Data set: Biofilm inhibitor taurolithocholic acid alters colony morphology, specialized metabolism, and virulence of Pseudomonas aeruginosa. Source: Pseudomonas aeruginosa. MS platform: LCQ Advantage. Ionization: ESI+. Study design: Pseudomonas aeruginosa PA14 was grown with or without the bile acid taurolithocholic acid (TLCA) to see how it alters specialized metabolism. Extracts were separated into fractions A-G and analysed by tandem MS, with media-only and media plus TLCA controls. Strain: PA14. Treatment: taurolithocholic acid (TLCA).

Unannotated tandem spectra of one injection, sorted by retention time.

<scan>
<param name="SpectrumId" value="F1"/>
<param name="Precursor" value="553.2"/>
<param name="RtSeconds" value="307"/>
<masses>243.9 342.8 469.1 536.1 440.0 437.1 197.2 506.2 485.1 344.0 481.9 168.8 325.7 510.1 198.9 511.1 211.1</masses>
<heights>100 31 14 11 10 9 8 6 5 4 4 4 3 3 3 2 2</heights>
</scan>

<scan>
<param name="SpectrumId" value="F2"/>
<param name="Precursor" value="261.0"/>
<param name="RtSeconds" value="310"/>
<masses>135.9 232.9 146.9 154.9 215.7 261.0 214.8 136.9 204.8 245.3</masses>
<heights>100 57 15 14 8 3 2 2 2 2</heights>
</scan>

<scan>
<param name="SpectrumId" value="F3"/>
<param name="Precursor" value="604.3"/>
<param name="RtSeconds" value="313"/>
<masses>408.0 407.0 587.1 505.0 243.8 359.9 245.1 488.8 457.0 361.0 389.7 232.9 260.9 504.0 332.9 474.9 327.0 261.8 575.5 558.0 228.0 417.8 430.0 391.3 200.1</masses>
<heights>100 67 65 52 46 29 28 27 17 17 15 13 10 10 7 6 6 5 5 5 5 4 3 3 3</heights>
</scan>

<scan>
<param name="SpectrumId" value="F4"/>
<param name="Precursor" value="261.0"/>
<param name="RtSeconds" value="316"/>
<masses>135.9 232.9 154.9 146.9 260.9 215.7 243.9 204.7</masses>
<heights>100 86 16 11 7 7 6 2</heights>
</scan>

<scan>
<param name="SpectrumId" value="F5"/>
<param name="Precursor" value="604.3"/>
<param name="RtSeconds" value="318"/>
<masses>407.0 407.9 244.0 245.0 586.7 227.1 505.1 260.8 298.8 489.0 408.5 456.7 361.1 418.1 293.8 360.0 358.9 503.2 530.3 504.3 475.8</masses>
<heights>100 73 60 48 27 17 15 15 13 13 13 12 10 10 10 8 7 3 3 3 2</heights>
</scan>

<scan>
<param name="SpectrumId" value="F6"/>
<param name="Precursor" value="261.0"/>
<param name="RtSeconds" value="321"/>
<masses>135.9 232.9 154.9 146.9 215.8 261.0 243.9 204.6 135.3</masses>
<heights>100 68 17 14 10 6 5 2 2</heights>
</scan>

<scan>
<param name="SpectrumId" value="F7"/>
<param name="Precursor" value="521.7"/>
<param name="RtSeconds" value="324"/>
<masses>261.0 341.1 262.3 511.4 443.1 297.0 492.7 342.8 279.6 283.5 459.1</masses>
<heights>100 33 22 22 21 18 17 16 9 6 5</heights>
</scan>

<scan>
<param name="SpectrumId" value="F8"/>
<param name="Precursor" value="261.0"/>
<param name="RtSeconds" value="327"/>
<masses>135.9 232.9 154.9 146.9 260.8 215.6 243.8 136.8 106.7</masses>
<heights>100 64 17 13 7 4 3 3 3</heights>
</scan>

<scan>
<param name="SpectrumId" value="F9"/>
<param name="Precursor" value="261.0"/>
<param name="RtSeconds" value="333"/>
<masses>135.9 232.9 154.9 147.0 215.8 107.0 204.2 243.4 232.0</masses>
<heights>100 60 17 15 11 3 3 2 2</heights>
</scan>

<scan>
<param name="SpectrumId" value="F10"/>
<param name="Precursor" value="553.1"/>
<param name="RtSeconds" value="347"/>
<masses>244.0 342.9 310.0 308.0 406.7 483.8 226.9 379.2 439.9 210.9 357.2 404.7 524.5 292.8 245.2 373.4 538.7 196.7 466.0</masses>
<heights>100 33 17 12 9 7 7 6 6 5 4 4 4 3 3 3 3 3 2</heights>
</scan>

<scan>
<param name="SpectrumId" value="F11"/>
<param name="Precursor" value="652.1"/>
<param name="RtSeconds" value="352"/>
<masses>634.3 314.0 617.3 427.0 419.1 473.6 210.6 322.2 217.0 208.9 295.8</masses>
<heights>100 79 41 34 11 9 6 6 3 3 2</heights>
</scan>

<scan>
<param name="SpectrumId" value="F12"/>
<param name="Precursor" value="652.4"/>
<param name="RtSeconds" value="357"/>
<masses>634.3 314.0 617.1 426.9 599.1 635.2 419.0 488.1 427.6 296.3 321.0 226.2 267.8 417.7 246.9</masses>
<heights>100 64 42 28 12 11 10 6 5 4 3 3 3 2 2</heights>
</scan>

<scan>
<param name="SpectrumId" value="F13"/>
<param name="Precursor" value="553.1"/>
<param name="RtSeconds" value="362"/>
<masses>243.9 343.0 310.0 196.7 227.0 536.1 523.4 419.1 423.1 454.6 448.3 210.8</masses>
<heights>100 33 12 5 4 3 3 3 3 3 2 2</heights>
</scan>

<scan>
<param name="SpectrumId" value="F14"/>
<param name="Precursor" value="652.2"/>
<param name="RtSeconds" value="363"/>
<masses>634.3 314.0 617.1 427.1 599.0 418.8 488.1 339.0 589.3 390.4 391.0</masses>
<heights>100 80 26 23 8 6 6 6 5 4 4</heights>
</scan>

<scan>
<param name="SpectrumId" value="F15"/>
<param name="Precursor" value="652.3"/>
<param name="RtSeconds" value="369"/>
<masses>634.2 313.8 617.1 427.0 634.9 295.8 487.9 338.9 599.1 533.6 593.7 435.6 216.9 267.7 419.0 515.8 322.1</masses>
<heights>100 77 39 29 13 11 7 6 5 5 4 4 4 3 3 3 3</heights>
</scan>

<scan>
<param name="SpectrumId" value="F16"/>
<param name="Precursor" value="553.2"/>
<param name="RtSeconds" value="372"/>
<masses>243.9 343.0 407.1 510.5 210.9 310.3 440.1 196.5 424.1</masses>
<heights>100 46 11 6 5 4 4 4 2</heights>
</scan>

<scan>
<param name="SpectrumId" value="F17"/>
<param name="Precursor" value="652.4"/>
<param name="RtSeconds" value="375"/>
<masses>634.2 314.0 617.1 427.1 635.0 598.7 296.1 322.0 207.5 390.3 320.9 216.7</masses>
<heights>100 86 50 33 15 13 9 9 6 5 4 3</heights>
</scan>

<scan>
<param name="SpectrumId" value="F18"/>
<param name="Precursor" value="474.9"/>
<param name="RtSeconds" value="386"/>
<masses>359.9 375.9 278.8 341.9 196.9 135.9 260.9</masses>
<heights>100 54 32 19 13 7 2</heights>
</scan>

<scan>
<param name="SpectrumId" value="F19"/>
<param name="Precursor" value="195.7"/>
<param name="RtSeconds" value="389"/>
<masses>163.7 181.4 178.9 166.8 196.1 162.2 180.5 176.8 72.6 120.8 171.8 150.7 159.7 138.8</masses>
<heights>100 50 17 15 14 10 8 7 3 3 3 3 2 2</heights>
</scan>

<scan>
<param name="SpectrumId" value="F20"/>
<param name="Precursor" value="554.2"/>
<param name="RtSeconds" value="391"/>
<masses>243.9 342.9 536.2 245.0 310.1 406.9 440.1 227.0 537.2 196.9 310.8 378.8</masses>
<heights>100 52 19 15 12 6 5 3 3 3 2 2</heights>
</scan>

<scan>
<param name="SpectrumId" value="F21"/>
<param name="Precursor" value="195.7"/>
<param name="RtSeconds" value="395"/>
<masses>163.7 181.4 176.9 162.7 132.5 178.9 138.7 195.6 152.9 109.7 166.4 167.1 134.8 148.9 106.8 150.8</masses>
<heights>100 75 7 7 4 4 4 4 4 3 3 3 3 3 2 2</heights>
</scan>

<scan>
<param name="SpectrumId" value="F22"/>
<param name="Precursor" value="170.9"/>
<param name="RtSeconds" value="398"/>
<masses>152.8 124.7 153.6 134.9 142.8 168.9 66.8 138.9 70.6 170.8 98.8</masses>
<heights>100 16 15 14 9 8 6 4 4 3 3</heights>
</scan>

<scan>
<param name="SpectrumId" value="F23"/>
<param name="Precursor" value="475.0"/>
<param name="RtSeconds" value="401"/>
<masses>359.9 375.9 278.9 260.7 196.7 426.2 378.1 475.0 430.8 456.1 169.0 230.1 361.7 219.8 472.8 466.7 343.5 261.8 457.2 136.2</masses>
<heights>100 59 41 38 33 22 12 9 9 8 8 7 7 6 4 4 4 4 3 3</heights>
</scan>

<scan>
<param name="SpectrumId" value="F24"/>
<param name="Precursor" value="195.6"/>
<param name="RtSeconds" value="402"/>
<masses>163.7 176.9 181.6 132.9 162.4 180.5 139.0 69.6 118.8 166.8 160.0 130.8 178.8 88.9 150.8 148.4 137.9 177.9 106.8</masses>
<heights>100 64 51 35 32 19 17 16 15 13 12 12 8 8 8 5 5 4 4</heights>
</scan>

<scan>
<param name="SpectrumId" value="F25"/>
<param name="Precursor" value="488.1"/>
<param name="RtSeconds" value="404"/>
<masses>341.0 243.9 244.8 400.6 146.8 370.1 225.7 441.7</masses>
<heights>100 81 55 22 21 15 14 10</heights>
</scan>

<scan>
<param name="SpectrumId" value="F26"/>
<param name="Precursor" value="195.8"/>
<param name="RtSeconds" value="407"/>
<masses>163.7 181.4 163.1 180.6 195.6 176.6 178.0 105.6 148.5 120.3</masses>
<heights>100 80 21 8 8 6 5 4 2 2</heights>
</scan>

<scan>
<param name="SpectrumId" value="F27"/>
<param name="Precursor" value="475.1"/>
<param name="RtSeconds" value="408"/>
<masses>359.9 278.9 260.5 196.5 375.8 135.9 352.6 457.4 460.6 376.4 445.6 278.2 168.7</masses>
<heights>100 61 30 24 17 16 13 10 5 4 3 3 3</heights>
</scan>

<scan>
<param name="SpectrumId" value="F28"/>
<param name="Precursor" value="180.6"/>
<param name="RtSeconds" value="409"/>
<masses>162.8 137.7 148.7 153.0 166.6 106.1 122.7 162.1 134.0 119.0 104.8 141.9 134.7 161.3</masses>
<heights>100 29 27 17 17 8 7 5 5 5 4 4 4 2</heights>
</scan>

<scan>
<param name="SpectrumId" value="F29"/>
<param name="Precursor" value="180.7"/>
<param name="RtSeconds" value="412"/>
<masses>162.9 122.8 105.0 148.6 162.2 166.4 181.1 152.9 124.4 138.6 160.0 109.5 163.5 71.2</masses>
<heights>100 48 31 31 30 14 14 12 11 11 11 7 5 4</heights>
</scan>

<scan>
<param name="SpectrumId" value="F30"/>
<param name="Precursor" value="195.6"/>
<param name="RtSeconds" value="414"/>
<masses>181.4 163.7 162.9 180.4 167.0 88.6 106.8 134.8 138.7 177.0 178.8 137.8 170.4 102.8 116.8 151.0 132.9 107.8 130.8 158.8</masses>
<heights>100 89 80 46 44 27 21 19 19 16 16 13 12 8 7 7 5 5 4 4</heights>
</scan>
